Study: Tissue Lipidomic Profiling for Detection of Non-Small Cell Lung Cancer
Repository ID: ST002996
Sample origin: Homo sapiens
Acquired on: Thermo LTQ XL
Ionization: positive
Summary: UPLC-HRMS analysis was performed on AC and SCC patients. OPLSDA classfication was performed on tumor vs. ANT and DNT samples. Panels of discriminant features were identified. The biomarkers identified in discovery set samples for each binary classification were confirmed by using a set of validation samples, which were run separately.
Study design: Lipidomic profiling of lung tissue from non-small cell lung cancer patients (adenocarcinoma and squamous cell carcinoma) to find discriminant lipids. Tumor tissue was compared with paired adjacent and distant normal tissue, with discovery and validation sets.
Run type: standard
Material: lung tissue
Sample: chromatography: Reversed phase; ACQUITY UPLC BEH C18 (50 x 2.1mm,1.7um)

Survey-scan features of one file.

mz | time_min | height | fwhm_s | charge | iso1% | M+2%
458.280 | 2.61 | 9.4e4 | 33 | - | - | -
394.353 | 2.61 | 8.9e4 | 34 | - | - | -
744.561 | 2.61 | 7.7e4 | 13 | - | - | -
624.395 | 2.61 | 6.7e4 | 8 | - | - | -
177.102 | 2.63 | 1.4e5 | 85 | - | - | -
320.316 | 2.63 | 1.2e5 | 37 | - | - | -
137.082 | 2.63 | 1.0e5 | 19 | - | - | -
658.412 | 2.63 | 1.0e5 | 18 | - | - | -
169.097 | 2.63 | 9.3e4 | 51 | - | - | -
512.504 | 2.63 | 7.0e4 | 8 | - | - | -
274.105 | 2.63 | 6.9e4 | 15 | - | - | -
444.399 | 2.65 | 2.0e5 | 74 | - | - | -
416.393 | 2.65 | 2.0e5 | 78 | - | - | -
614.484 | 2.65 | 9.4e4 | 14 | - | - | -
446.254 | 2.65 | 7.7e4 | 25 | - | - | -
192.138 | 2.67 | 1.9e5 | 100 | - | - | -
386.399 | 2.67 | 1.2e5 | 14 | - | - | -
154.097 | 2.67 | 1.2e5 | 38 | - | - | -
570.458 | 2.67 | 1.1e5 | 31 | - | - | -
173.081 | 2.67 | 1.1e5 | 34 | - | - | -
306.116 | 2.67 | 1.0e5 | 40 | - | - | -
185.092 | 2.67 | 9.0e4 | 19 | - | - | -
792.596 | 2.67 | 8.2e4 | 32 | - | - | -
437.374 | 2.67 | 7.0e4 | 13 | - | - | -
188.128 | 2.67 | 6.8e4 | 14 | - | - | -
550.145 | 2.69 | 1.8e5 | 6 | - | - | -
551.145 | 2.69 | 1.3e5 | 5 | - | - | -
153.102 | 2.69 | 1.2e5 | 28 | - | - | -
548.848 | 2.69 | 1.0e5 | 14 | - | - | -
198.124 | 2.69 | 9.9e4 | 84 | - | - | -
600.469 | 2.69 | 9.6e4 | 17 | - | - | -
237.153 | 2.69 | 9.6e4 | 48 | - | - | -
433.241 | 2.69 | 6.5e4 | 8 | - | - | -
789.669 | 2.71 | 2.7e5 | 37 | - | - | -
505.421 | 2.71 | 2.2e5 | 37 | - | - | -
334.295 | 2.71 | 1.3e5 | 80 | - | - | -
173.092 | 2.71 | 1.0e5 | 34 | - | - | -
320.288 | 2.71 | 9.9e4 | 8 | - | - | -
147.984 | 2.71 | 9.3e4 | 21 | - | - | -
759.223 | 2.71 | 8.8e4 | 9 | - | - | -
300.290 | 2.71 | 8.7e4 | 25 | - | - | -
351.270 | 2.71 | 8.4e4 | 20 | - | - | -
239.089 | 2.71 | 8.2e4 | 7 | - | - | -
350.230 | 2.71 | 8.0e4 | 11 | - | - | -
533.445 | 2.73 | 2.7e5 | 8 | 1 | 48 | -
553.542 | 2.73 | 2.6e5 | 8 | - | - | -
554.536 | 2.73 | 1.9e5 | 6 | - | - | -
448.304 | 2.73 | 1.2e5 | 38 | - | - | -
750.562 | 2.73 | 1.1e5 | 26 | - | - | -
474.286 | 2.73 | 8.8e4 | 26 | - | - | -
316.285 | 2.73 | 8.2e4 | 8 | - | - | -
443.035 | 2.73 | 7.6e4 | 8 | - | - | -
566.176 | 2.75 | 1.5e5 | 6 | - | - | -
632.395 | 2.75 | 1.2e5 | 7 | - | - | -
195.138 | 2.75 | 1.1e5 | 51 | - | - | -
259.135 | 2.75 | 7.2e4 | 14 | - | - | -
250.080 | 2.75 | 7.1e4 | 11 | - | - | -
586.469 | 2.77 | 1.3e5 | 8 | - | - | -
352.246 | 2.77 | 9.3e4 | 15 | - | - | -
647.497 | 2.78 | 2.5e5 | 7 | 1 | 36 | -
273.167 | 2.80 | 1.4e5 | 85 | - | - | -
570.861 | 2.80 | 1.0e5 | 57 | - | - | -
625.515 | 2.80 | 8.9e4 | 7 | - | - | -
181.122 | 2.80 | 8.8e4 | 51 | - | - | -
394.308 | 2.80 | 8.4e4 | 34 | - | - | -
313.214 | 2.80 | 7.5e4 | 8 | - | - | -
537.167 | 2.80 | 7.4e4 | 12 | - | - | -
545.466 | 2.82 | 1.8e5 | 8 | - | - | -
445.120 | 2.82 | 1.7e5 | 7 | - | - | -
716.229 | 2.82 | 1.7e5 | 7 | - | - | -
723.143 | 2.82 | 1.5e5 | 6 | - | - | -
231.084 | 2.82 | 1.4e5 | 40 | - | - | -
707.170 | 2.82 | 1.3e5 | 5 | - | - | -
223.064 | 2.82 | 1.3e5 | 7 | - | - | -
119.090 | 2.82 | 1.1e5 | 41 | - | - | -
1098.678 | 2.82 | 9.8e4 | 15 | - | - | -
379.302 | 2.82 | 8.2e4 | 11 | - | - | -
453.076 | 2.82 | 8.1e4 | 17 | - | - | -
466.338 | 2.82 | 7.6e4 | 18 | - | - | -
818.612 | 2.82 | 7.4e4 | 12 | - | - | -
955.569 | 2.84 | 4.4e5 | 8 | 1 | 61 | 33
934.640 | 2.84 | 3.7e5 | 7 | 1 | 79 | -
939.595 | 2.84 | 3.6e5 | 8 | 1 | 58 | -
730.246 | 2.84 | 2.1e5 | 6 | 1 | 66 | 66
523.484 | 2.84 | 1.3e5 | 9 | - | - | -
186.112 | 2.84 | 1.2e5 | 96 | - | - | -
442.462 | 2.84 | 1.2e5 | 6 | - | - | -
725.141 | 2.84 | 9.3e4 | 5 | - | - | -
163.112 | 2.84 | 9.0e4 | 12 | - | - | -
146.081 | 2.84 | 8.6e4 | 20 | - | - | -
212.164 | 2.84 | 7.9e4 | 8 | - | - | -
437.374 | 2.84 | 7.8e4 | 7 | - | - | -
473.265 | 2.84 | 7.6e4 | 8 | - | - | -
223.169 | 2.84 | 7.6e4 | 8 | - | - | -
600.469 | 2.84 | 6.8e4 | 6 | - | - | -
284.134 | 2.86 | 2.2e5 | 38 | - | - | -
150.076 | 2.86 | 1.1e5 | 38 | - | - | -
175.098 | 2.86 | 9.4e4 | 34 | - | - | -
155.070 | 2.86 | 8.8e4 | 26 | - | - | -
365.082 | 2.86 | 7.4e4 | 9 | - | - | -
